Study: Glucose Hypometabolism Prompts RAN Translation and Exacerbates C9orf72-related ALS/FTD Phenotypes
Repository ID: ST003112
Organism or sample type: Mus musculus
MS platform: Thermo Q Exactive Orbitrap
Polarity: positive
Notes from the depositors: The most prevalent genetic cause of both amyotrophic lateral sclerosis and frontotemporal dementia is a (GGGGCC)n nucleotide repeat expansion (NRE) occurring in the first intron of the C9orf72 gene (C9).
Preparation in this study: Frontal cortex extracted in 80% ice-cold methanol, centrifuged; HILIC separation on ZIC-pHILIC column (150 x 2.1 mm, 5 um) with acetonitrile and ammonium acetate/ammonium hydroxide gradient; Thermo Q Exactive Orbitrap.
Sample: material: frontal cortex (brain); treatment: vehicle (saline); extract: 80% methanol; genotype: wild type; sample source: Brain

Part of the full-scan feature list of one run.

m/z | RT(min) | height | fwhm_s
226.090 | 8.87 | 3.8e4 | 11
152.056 | 8.87 | 2.6e4 | 13
217.104 | 8.87 | 2.2e4 | 8
241.049 | 8.90 | 3.6e5 | 135
173.092 | 8.90 | 2.9e5 | 14
123.078 | 8.90 | 2.5e5 | 15
122.077 | 8.90 | 2.5e5 | 9
224.063 | 8.90 | 1.4e5 | 10
200.058 | 8.90 | 1.3e5 | 16
123.087 | 8.90 | 9.8e4 | 16
122.072 | 8.90 | 6.2e4 | 9
302.051 | 8.90 | 3.7e4 | 8
131.118 | 8.90 | 3.6e4 | 36
184.108 | 8.90 | 3.1e4 | 39
186.995 | 8.90 | 2.7e4 | 36
148.077 | 8.90 | 2.7e4 | 8
159.099 | 8.90 | 2.5e4 | 36
333.168 | 8.92 | 3.2e5 | 13
225.071 | 8.92 | 1.2e5 | 133
169.079 | 8.92 | 6.6e4 | 46
149.071 | 8.92 | 5.7e4 | 48
113.107 | 8.92 | 4.5e4 | 43
160.096 | 8.92 | 4.4e4 | 39
244.057 | 8.92 | 3.3e4 | 13
163.082 | 8.92 | 3.0e4 | 10
208.133 | 8.92 | 3.0e4 | 36
113.090 | 8.92 | 2.4e4 | 33
202.082 | 8.94 | 7.3e4 | 10
417.028 | 8.94 | 5.2e4 | 9
141.102 | 8.94 | 4.7e4 | 19
140.037 | 8.94 | 4.0e4 | 11
272.026 | 8.94 | 3.9e4 | 9
158.165 | 8.94 | 3.6e4 | 37
135.055 | 8.94 | 3.4e4 | 41
395.046 | 8.94 | 3.4e4 | 6
143.118 | 8.94 | 3.1e4 | 29
127.061 | 8.94 | 2.8e4 | 29
86.099 | 8.94 | 2.6e4 | 8
162.008 | 8.94 | 2.3e4 | 28
245.089 | 8.94 | 2.3e4 | 6
134.117 | 8.96 | 4.0e5 | 31
185.064 | 8.96 | 3.5e5 | 13
209.018 | 8.96 | 3.3e5 | 10
231.000 | 8.96 | 2.9e5 | 11
154.026 | 8.96 | 2.1e5 | 9
207.123 | 8.96 | 1.3e5 | 47
224.112 | 8.96 | 1.3e5 | 15
128.070 | 8.96 | 9.4e4 | 58
334.973 | 8.96 | 6.0e4 | 10
312.991 | 8.96 | 5.9e4 | 11
246.974 | 8.96 | 5.4e4 | 10
206.102 | 8.96 | 5.2e4 | 11
121.040 | 8.96 | 4.8e4 | 11
352.123 | 8.96 | 4.6e4 | 14
112.050 | 8.96 | 4.5e4 | 41
204.063 | 8.96 | 4.1e4 | 9
107.049 | 8.96 | 4.1e4 | 15
112.039 | 8.96 | 3.7e4 | 41
286.995 | 8.96 | 3.5e4 | 10
271.074 | 8.96 | 3.2e4 | 31
188.128 | 8.96 | 3.0e4 | 27
184.071 | 8.96 | 3.0e4 | 10
213.063 | 8.96 | 2.9e4 | 9
227.113 | 8.96 | 2.9e4 | 15
168.946 | 8.96 | 2.4e4 | 41
224.087 | 8.96 | 2.4e4 | 25
248.112 | 8.96 | 2.1e4 | 18
117.065 | 8.98 | 1.3e5 | 13
213.123 | 8.98 | 7.1e4 | 27
87.044 | 8.98 | 6.7e4 | 18
122.060 | 8.98 | 6.0e4 | 33
157.097 | 8.98 | 4.9e4 | 41
146.018 | 8.98 | 4.0e4 | 41
148.039 | 8.98 | 3.4e4 | 14
153.065 | 8.98 | 3.2e4 | 24
178.107 | 8.98 | 2.9e4 | 13
180.076 | 8.98 | 2.8e4 | 8
291.009 | 8.98 | 2.8e4 | 9
127.122 | 8.98 | 2.7e4 | 14
119.082 | 8.98 | 2.5e4 | 22
201.038 | 8.98 | 2.4e4 | 10
216.160 | 8.98 | 2.4e4 | 36
147.055 | 8.98 | 2.3e4 | 37
179.127 | 8.98 | 2.1e4 | 33
100.075 | 9.00 | 1.9e5 | 41
180.101 | 9.00 | 6.9e4 | 29
118.090 | 9.00 | 4.0e4 | 10
130.122 | 9.00 | 3.2e4 | 37
171.089 | 9.00 | 3.1e4 | 11
289.175 | 9.00 | 2.5e4 | 6
294.153 | 9.00 | 2.1e4 | 31
294.144 | 9.02 | 5.3e4 | 14
123.091 | 9.02 | 4.2e4 | 31
135.120 | 9.02 | 2.9e4 | 27
201.098 | 9.02 | 2.6e4 | 9
75.100 | 9.02 | 2.1e4 | 38
197.089 | 9.04 | 2.1e5 | 13
117.102 | 9.04 | 4.2e4 | 44
152.081 | 9.04 | 3.6e4 | 32
231.133 | 9.04 | 3.4e4 | 34
